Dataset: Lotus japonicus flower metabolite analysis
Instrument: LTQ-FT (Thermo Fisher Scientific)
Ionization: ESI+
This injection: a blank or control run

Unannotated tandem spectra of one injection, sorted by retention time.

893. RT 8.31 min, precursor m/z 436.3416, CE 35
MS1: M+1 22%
149.0889 [3]
279.0308 [2]
390.9138 [100]

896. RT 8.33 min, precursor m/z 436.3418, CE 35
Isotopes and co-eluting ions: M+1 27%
149.1305 [3]
390.9513 [100]

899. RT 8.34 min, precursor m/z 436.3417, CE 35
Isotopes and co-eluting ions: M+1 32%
149.1693 [3]
279.0604 [2]
390.9231 [100]

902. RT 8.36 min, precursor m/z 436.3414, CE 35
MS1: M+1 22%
149.1152 [3]
390.9922 [100]

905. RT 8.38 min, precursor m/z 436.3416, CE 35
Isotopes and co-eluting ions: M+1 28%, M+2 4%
149.1704 [3]
279.1020 [2]
390.9203 [100]

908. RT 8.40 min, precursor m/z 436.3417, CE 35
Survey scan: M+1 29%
149.0375 [3]
279.0464 [2]
390.9734 [100]

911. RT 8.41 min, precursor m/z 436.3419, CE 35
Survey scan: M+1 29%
149.0870 [3]
390.9146 [100]

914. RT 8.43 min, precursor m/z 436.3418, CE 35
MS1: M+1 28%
149.1790 [3]
278.9597 [3]
390.9185 [100]

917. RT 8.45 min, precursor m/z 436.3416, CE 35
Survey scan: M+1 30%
149.1400 [3]
390.9574 [100]

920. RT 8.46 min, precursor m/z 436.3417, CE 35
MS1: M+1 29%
149.1320 [3]
390.9268 [100]
391.8949 [2]

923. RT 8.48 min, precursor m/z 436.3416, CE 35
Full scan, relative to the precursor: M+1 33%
149.1251 [3]
390.9195 [100]

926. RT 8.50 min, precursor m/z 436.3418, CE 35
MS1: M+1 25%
149.0520 [3]
279.0480 [2]
390.9121 [100]

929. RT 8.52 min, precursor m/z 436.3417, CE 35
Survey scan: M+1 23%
149.0846 [3]
390.9508 [100]

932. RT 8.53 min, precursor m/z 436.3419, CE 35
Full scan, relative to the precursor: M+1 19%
149.1123 [3]
279.0364 [2]
390.3865 [11]
391.0063 [100]

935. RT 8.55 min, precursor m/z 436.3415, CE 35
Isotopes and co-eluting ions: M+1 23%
149.1194 [3]
390.9613 [100]

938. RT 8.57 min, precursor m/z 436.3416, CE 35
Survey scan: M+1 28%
149.1706 [3]
390.9518 [100]

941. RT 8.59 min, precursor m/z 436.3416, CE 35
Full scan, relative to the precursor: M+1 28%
149.0758 [3]
390.9415 [100]

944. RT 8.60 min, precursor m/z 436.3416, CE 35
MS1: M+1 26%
149.1331 [2]
279.1126 [2]
390.9517 [100]

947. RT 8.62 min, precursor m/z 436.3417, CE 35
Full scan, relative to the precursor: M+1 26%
149.1640 [3]
390.9199 [100]

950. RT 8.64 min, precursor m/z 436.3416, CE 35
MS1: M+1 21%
149.0184 [3]
278.9900 [3]
390.9755 [100]

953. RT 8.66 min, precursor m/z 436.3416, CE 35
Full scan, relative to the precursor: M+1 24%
149.1335 [3]
278.9799 [2]
390.9527 [100]

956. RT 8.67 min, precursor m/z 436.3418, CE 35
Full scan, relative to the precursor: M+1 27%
149.1166 [3]
390.9740 [100]

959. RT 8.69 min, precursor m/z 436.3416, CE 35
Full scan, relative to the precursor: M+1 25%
149.1425 [3]
279.1032 [2]
390.9395 [100]

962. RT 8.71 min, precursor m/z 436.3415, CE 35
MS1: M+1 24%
149.0379 [3]
279.1120 [2]
390.9452 [100]

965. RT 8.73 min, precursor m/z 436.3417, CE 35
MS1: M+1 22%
149.0209 [3]
390.8992 [100]

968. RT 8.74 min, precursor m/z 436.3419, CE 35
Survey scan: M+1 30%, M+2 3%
149.1135 [3]
278.9913 [2]
390.9052 [100]

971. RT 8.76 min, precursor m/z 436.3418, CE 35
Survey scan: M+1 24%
149.0557 [3]
279.0244 [2]
390.9824 [100]

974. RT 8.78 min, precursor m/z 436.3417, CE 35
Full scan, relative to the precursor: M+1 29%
149.0625 [3]
278.9724 [2]
390.9638 [100]

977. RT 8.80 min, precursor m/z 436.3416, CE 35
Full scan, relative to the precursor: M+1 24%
149.0351 [3]
278.9626 [2]
390.9444 [100]

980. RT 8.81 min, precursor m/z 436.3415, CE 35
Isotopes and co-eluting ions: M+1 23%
149.0131 [3]
278.8703 [2]
390.9455 [100]

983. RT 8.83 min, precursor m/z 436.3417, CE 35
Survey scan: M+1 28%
149.1443 [3]
279.0284 [2]
390.9271 [100]

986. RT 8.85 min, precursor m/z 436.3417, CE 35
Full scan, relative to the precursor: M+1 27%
149.0382 [3]
390.9619 [100]
392.0345 [3]

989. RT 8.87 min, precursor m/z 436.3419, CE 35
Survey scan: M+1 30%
149.1566 [3]
279.1908 [2]
390.9053 [100]

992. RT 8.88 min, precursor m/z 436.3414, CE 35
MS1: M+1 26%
149.1159 [3]
390.9686 [100]

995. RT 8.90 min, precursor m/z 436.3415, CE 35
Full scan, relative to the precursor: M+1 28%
149.0950 [2]
390.9745 [100]

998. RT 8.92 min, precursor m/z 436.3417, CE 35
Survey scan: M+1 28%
149.1374 [3]
390.9711 [100]

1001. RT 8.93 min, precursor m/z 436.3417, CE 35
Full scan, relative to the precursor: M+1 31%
149.0124 [3]
390.9109 [100]

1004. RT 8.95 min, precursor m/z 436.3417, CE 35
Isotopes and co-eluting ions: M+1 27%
149.0670 [3]
278.9575 [2]
390.9458 [100]

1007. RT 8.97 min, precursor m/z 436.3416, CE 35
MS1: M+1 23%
149.0722 [3]
278.9252 [2]
390.9529 [100]

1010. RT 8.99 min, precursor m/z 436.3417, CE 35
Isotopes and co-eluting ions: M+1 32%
149.1136 [3]
390.9650 [100]
